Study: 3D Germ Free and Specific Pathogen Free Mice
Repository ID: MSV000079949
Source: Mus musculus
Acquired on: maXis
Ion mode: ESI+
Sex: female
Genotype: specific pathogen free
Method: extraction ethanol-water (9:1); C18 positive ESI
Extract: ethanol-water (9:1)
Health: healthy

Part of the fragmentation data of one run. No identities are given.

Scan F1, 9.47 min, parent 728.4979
87.047	10
117.090	12
175.132	9
208.915	10
215.144	9
244.166	10
255.146	9
273.181	9
428.154	10
437.184	10
507.356	10
685.435	100
686.435	61
687.438	12

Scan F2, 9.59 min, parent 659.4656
137.108	12
174.121	11
232.096	11
316.246	14
439.214	16
495.263	100
495.323	11
502.498	19
520.503	12
551.324	70
569.289	12
607.397	35
610.971	12
659.465	98

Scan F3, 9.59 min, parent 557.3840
113.132	71
116.078	83
215.166	75
236.163	100
246.111	86
264.269	69
300.294	78
302.872	71
319.219	70
328.858	66
336.756	79
513.342	74
554.517	83
557.387	83

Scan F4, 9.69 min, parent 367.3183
96.083	33
99.075	28
107.844	25
109.111	32
137.129	28
142.008	27
159.114	32
208.855	27
218.880	24
259.316	33
324.266	37
324.326	100
340.212	26
367.322	23

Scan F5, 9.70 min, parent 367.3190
85.103	29
144.942	20
150.128	16
177.090	26
183.193	21
197.067	17
200.106	25
213.117	27
239.031	27
324.323	100
325.324	19
325.371	20
327.292	17
349.324	20

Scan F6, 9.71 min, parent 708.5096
184.077	29
185.074	22
367.316	36
495.266	58
496.270	27
551.329	100
552.333	19
607.385	85
607.523	17
608.392	90
663.456	91
664.455	75
706.477	16
708.506	15

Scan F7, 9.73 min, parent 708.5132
184.074	35
367.317	15
434.227	12
439.205	13
495.270	42
496.268	15
551.332	87
552.337	30
607.391	100
608.396	24
609.397	25
663.452	98
664.459	52
708.518	23

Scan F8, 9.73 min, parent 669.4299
87.044	29
145.086	26
203.127	15
209.137	13
214.137	13
229.141	13
270.086	15
414.374	14
531.308	13
553.338	19
597.283	13
652.631	17
666.464	25
669.427	100

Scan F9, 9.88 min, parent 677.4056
108.082	15
221.109	15
251.044	15
276.304	16
439.196	21
495.262	81
551.327	78
552.338	32
607.391	100
608.395	52
663.453	82
664.442	16
664.462	27
677.411	52

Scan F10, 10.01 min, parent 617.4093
157.120	17
175.146	12
233.176	15
242.850	16
262.148	13
304.366	13
412.393	15
423.769	14
452.737	14
480.373	14
599.013	13
615.579	44
615.856	14
617.406	100

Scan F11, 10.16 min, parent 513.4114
137.099	9
225.031	7
256.268	9
257.264	7
328.188	8
350.188	7
373.143	6
426.799	10
449.161	7
465.356	7
473.279	10
503.513	13
511.327	7
513.412	100

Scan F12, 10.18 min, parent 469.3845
90.973	7
137.133	9
162.047	6
175.001	9
189.156	7
195.060	9
223.094	7
268.826	8
283.813	7
288.176	8
425.210	7
435.860	8
465.904	7
469.387	100

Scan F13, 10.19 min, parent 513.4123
205.051	20
243.217	17
254.248	20
283.277	19
318.805	18
336.800	21
364.151	18
379.780	18
415.810	18
426.806	17
470.317	17
497.380	23
511.866	17
513.411	100

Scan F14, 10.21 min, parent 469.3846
148.930	10
154.090	13
173.865	11
177.114	11
184.980	11
191.118	12
208.069	12
284.809	23
321.311	10
351.178	9
385.884	9
451.228	12
467.206	10
469.390	100

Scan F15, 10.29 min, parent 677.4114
140.068	14
150.075	15
155.098	13
157.100	17
167.050	23
181.956	18
224.162	15
233.179	18
295.187	15
308.803	18
466.295	21
469.012	16
607.406	18
677.403	100

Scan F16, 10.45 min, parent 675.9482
116.080	19
157.124	27
206.143	21
215.164	20
216.917	19
216.938	22
235.156	22
237.120	21
293.696	21
302.208	21
545.387	24
647.452	20
663.462	31
675.952	100

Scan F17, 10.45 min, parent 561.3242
91.053	12
282.291	13
291.089	12
293.876	13
310.308	19
315.981	13
352.972	12
361.315	12
426.170	17
515.318	29
559.378	32
559.523	16
559.570	13
561.323	100

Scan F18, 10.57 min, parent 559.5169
106.956	19
138.066	13
171.097	14
189.164	13
232.988	15
282.274	14
321.948	16
519.277	20
523.498	15
529.844	16
556.316	13
557.351	16
557.423	14
559.512	100

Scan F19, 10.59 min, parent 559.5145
216.920	11
287.161	9
290.259	8
330.147	9
346.793	9
390.964	10
394.822	10
421.109	10
461.389	9
515.315	11
516.347	8
538.975	10
557.426	16
559.512	100

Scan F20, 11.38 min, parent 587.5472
80.952	14
132.833	11
133.021	11
139.070	14
161.014	13
181.011	15
216.921	18
284.892	13
302.015	11
377.008	11
430.160	13
431.014	12
584.376	16
587.553	100

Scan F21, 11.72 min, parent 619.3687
80.948	21
115.091	15
169.081	10
176.158	10
200.954	12
218.924	17
383.004	13
444.967	11
516.311	11
573.355	11
604.459	13
616.591	20
617.384	14
619.368	100

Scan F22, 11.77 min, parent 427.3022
133.051	10
134.013	11
135.000	10
198.873	14
226.951	26
230.238	9
262.975	11
271.132	10
339.135	12
339.322	10
425.236	10
425.280	11
425.356	10
427.304	100

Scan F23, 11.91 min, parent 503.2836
134.028	11
160.036	10
168.905	13
176.063	11
221.113	11
252.875	10
349.846	11
371.157	12
422.318	11
455.304	10
457.282	19
459.236	10
501.312	10
503.279	100

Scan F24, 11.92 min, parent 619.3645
119.958	14
176.071	17
216.921	21
217.152	15
247.155	19
364.270	16
379.181	16
386.976	15
394.143	14
404.903	17
515.322	14
561.322	14
617.405	24
619.373	100

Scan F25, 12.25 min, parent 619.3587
80.938	16
90.978	31
151.097	17
166.924	17
184.888	17
318.986	17
337.164	30
422.864	15
560.481	16
573.357	25
616.464	25
617.523	18
617.571	16
619.356	100

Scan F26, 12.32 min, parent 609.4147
77.039	14
87.047	11
118.967	11
149.049	11
158.962	12
209.243	11
215.071	12
234.903	12
345.245	16
369.214	14
380.990	14
444.338	14
530.998	12
609.413	100

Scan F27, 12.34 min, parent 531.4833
90.979	14
158.965	16
162.054	7
163.027	8
204.007	8
221.112	7
226.953	21
250.257	7
275.086	8
370.903	7
507.838	8
529.330	7
529.403	11
531.484	100

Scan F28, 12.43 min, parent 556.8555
90.977	73
122.985	72
149.984	66
184.979	90
216.920	100
226.948	76
237.944	71
298.965	75
324.166	95
530.332	70
540.830	71
553.344	86
554.352	71
554.891	71

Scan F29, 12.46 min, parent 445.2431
135.003	13
148.945	20
158.960	14
210.917	13
241.103	17
285.134	15
327.210	14
353.223	13
373.002	14
399.238	44
414.390	14
443.292	21
443.339	18
445.241	100

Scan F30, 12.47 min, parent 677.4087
134.016	18
142.972	15
162.999	16
184.896	15
198.084	21
234.898	15
291.680	17
320.863	17
336.827	16
363.940	18
491.331	13
535.447	18
551.320	13
677.412	100

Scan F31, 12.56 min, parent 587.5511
135.010	10
190.902	9
205.104	9
218.919	11
226.952	9
271.123	10
311.297	9
313.901	9
322.000	9
386.147	10
386.175	10
410.959	11
445.032	9
587.548	100

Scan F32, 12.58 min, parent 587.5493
90.976	15
93.071	17
158.964	47
177.017	15
184.891	16
200.951	16
208.893	15
241.139	18
324.899	15
326.798	20
418.980	16
565.882	15
570.298	16
587.555	100

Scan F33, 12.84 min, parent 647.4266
87.047	23
200.123	51
215.146	19
218.923	26
233.183	29
243.165	19
261.178	19
276.849	20
287.180	18
315.125	18
404.789	19
410.866	19
515.324	19
647.432	100

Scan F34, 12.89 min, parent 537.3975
134.021	10
174.048	11
183.031	11
252.272	17
264.270	100
265.268	13
274.281	10
281.296	10
282.281	34
311.303	12
314.871	10
397.258	10
408.800	12
537.397	72

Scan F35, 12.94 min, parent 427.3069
132.979	15
149.062	16
158.967	35
160.043	16
176.064	12
191.035	13
289.145	14
296.160	10
367.340	16
379.230	12
406.720	9
424.690	11
425.271	12
427.307	100
